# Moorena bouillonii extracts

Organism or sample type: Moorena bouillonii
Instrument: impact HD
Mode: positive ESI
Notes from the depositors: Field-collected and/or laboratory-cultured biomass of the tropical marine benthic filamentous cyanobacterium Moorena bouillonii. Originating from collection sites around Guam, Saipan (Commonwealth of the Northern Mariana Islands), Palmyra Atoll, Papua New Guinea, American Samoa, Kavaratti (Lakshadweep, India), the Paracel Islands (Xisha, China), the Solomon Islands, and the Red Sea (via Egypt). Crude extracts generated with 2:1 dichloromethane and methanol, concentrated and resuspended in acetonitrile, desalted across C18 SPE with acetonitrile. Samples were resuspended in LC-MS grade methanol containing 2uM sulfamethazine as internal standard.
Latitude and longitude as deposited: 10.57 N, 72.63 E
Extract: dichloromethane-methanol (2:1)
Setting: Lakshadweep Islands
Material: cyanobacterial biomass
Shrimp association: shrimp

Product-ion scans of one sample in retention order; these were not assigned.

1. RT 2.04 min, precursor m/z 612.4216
over 50%	326.1867
10 to 50%	199.0780, 171.0815, 100.0827, 84.9969, 156.1156, 327.1892, 224.1466, 298.1907
up to 10%	200.0803, 103.0479, 299.1905, 103.0109, 101.0865, 157.1184, 439.2753, 423.1572, 223.0777, 486.3418

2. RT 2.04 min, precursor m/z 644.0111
over 50%	438.1060, 609.1111
10 to 50%	610.1135, 440.1036, 360.1503, 100.0833, 611.1080, 118.9620, 156.1153, 439.1123
up to 10%	205.0446, 250.0365, 233.0436, 382.0416, 193.9686, 513.3099, 332.1531, 366.0493, 402.1285, 612.1097, 644.0059, 471.3543, 327.1514, 214.0387, 441.1001, 514.3026, 361.1482, 362.1451, 251.0436, 210.0377, 349.0907, 196.0214, 309.1438, 265.1310, 641.4734, 325.1576

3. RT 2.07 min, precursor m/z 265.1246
over 50%	130.9771, 148.9895
10 to 50%	156.0130, 167.0015, 191.0047, 112.9635, 233.0172, 227.0058, 203.0056
up to 10%	97.0006, 98.9515, 121.0742, 176.9859, 217.0217, 131.9791, 97.0708, 138.0011, 127.0111, 149.9922, 194.0290, 185.0152, 179.0017, 147.0071, 83.0563, 251.0305, 215.0084, 218.9987, 212.9942

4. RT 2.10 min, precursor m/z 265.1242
over 50%	130.9767, 148.9892
10 to 50%	156.0140, 167.0022, 191.0039, 219.0021
up to 10%	203.0025, 98.9472, 110.9486, 112.9637, 127.9967, 200.9861, 227.0075, 96.9994, 217.0227, 147.0090, 137.1111, 237.0142, 176.9875, 95.0542, 233.0183, 93.0387, 131.9787, 152.9626, 121.0740, 146.9718

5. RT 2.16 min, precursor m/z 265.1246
over 50%	148.9892, 130.9763, 237.0121
10 to 50%	219.0018, 156.0141, 200.9890, 167.0023, 191.0019, 112.9630, 203.0030, 170.9748, 98.9472, 147.0091, 233.0166, 255.0287, 95.0571
up to 10%	227.0070, 96.9983, 140.9608, 121.0747, 97.0715, 110.9476, 135.0925, 217.0191, 152.9653, 176.9853, 251.0298, 221.0152, 146.9739, 195.0004, 68.9983, 109.0730, 118.0049, 259.1048, 149.9924, 160.9884

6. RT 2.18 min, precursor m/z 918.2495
over 50%	918.2485, 882.2724
10 to 50%	481.1587, 884.2694, 883.2747, 424.0910, 822.2515, 421.1344, 885.2751, 824.2477, 426.0862
up to 10%	482.1620, 823.2527, 553.0840, 352.1666, 425.0940, 858.2270, 860.2239, 825.2504, 513.3021, 555.0807, 422.1397, 886.2731, 483.1614, 292.1392, 554.0860, 859.2275, 427.0916, 861.2151, 589.0613, 862.2181, 599.3000, 514.3050, 826.2318

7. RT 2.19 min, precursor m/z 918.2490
over 50%	918.2505, 882.2742, 481.1583
10 to 50%	883.2759, 424.0900, 884.2731, 822.2489, 421.1361, 553.0815, 824.2490, 885.2739, 482.1601, 823.2516, 352.1636
up to 10%	426.0888, 425.0933, 858.2275, 422.1377, 825.2487, 554.0874, 292.1409, 555.0831, 886.2707, 859.2317, 860.2267, 483.1576, 513.2997, 427.0912, 423.1364, 353.1657, 861.2297

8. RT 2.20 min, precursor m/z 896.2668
over 50%	196.0238, 214.0361, 399.1519
10 to 50%	140.0828, 200.0198, 200.1098, 623.1936, 800.2676, 182.0067, 896.2664, 836.2493, 838.2406, 420.0749, 625.1893
up to 10%	422.0714, 189.9968, 197.0277, 400.1523, 587.2191, 438.0865, 228.1445, 158.0951, 837.2402, 270.1566, 171.9843, 440.0861, 801.2708, 513.2994, 459.1759, 215.0387, 802.2615, 588.2201, 683.2159, 742.2304, 416.0439, 198.0225

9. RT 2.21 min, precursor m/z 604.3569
over 50%	604.3564, 282.1558
10 to 50%	156.0803, 367.2126, 238.1290
up to 10%	283.1588, 368.2168, 157.0825, 83.0177, 462.2532, 239.1311, 260.1158, 126.0261, 139.0502, 369.2200, 327.1542, 261.1173, 284.1642, 349.1974, 463.2556, 182.0554

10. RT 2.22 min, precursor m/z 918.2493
over 50%	918.2486, 882.2720, 481.1584
10 to 50%	424.0904, 884.2714, 421.1362, 883.2762, 822.2505, 885.2698, 553.0833, 824.2479, 482.1608, 426.0881, 823.2546
up to 10%	352.1655, 425.0938, 292.1422, 858.2225, 422.1403, 555.0825, 825.2484, 554.0865, 483.1568, 860.2242, 886.2710, 513.2958, 861.2217, 859.2345, 427.0945, 423.1322, 826.2419, 591.0614, 377.1412

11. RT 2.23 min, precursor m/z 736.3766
over 50%	290.1271, 164.0856
10 to 50%	403.2161, 291.1302, 99.0152, 262.1302, 165.0885, 417.2324
up to 10%	404.2193, 418.2393, 292.1329

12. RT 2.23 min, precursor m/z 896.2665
over 50%	196.0242, 214.0358
10 to 50%	140.0825, 200.0202, 399.1524, 200.1104, 836.2460, 182.0076, 838.2400, 400.1553, 587.2189, 189.9972, 158.0954, 800.2660, 438.0840, 896.2643
up to 10%	270.1560, 623.1951, 228.1424, 171.9852, 420.0740, 837.2465, 197.0280, 440.0828, 215.0401, 625.1926, 839.2444, 513.3032, 210.1301, 422.0719, 802.2669, 459.1751, 588.2223, 801.2693, 441.1630, 201.0214
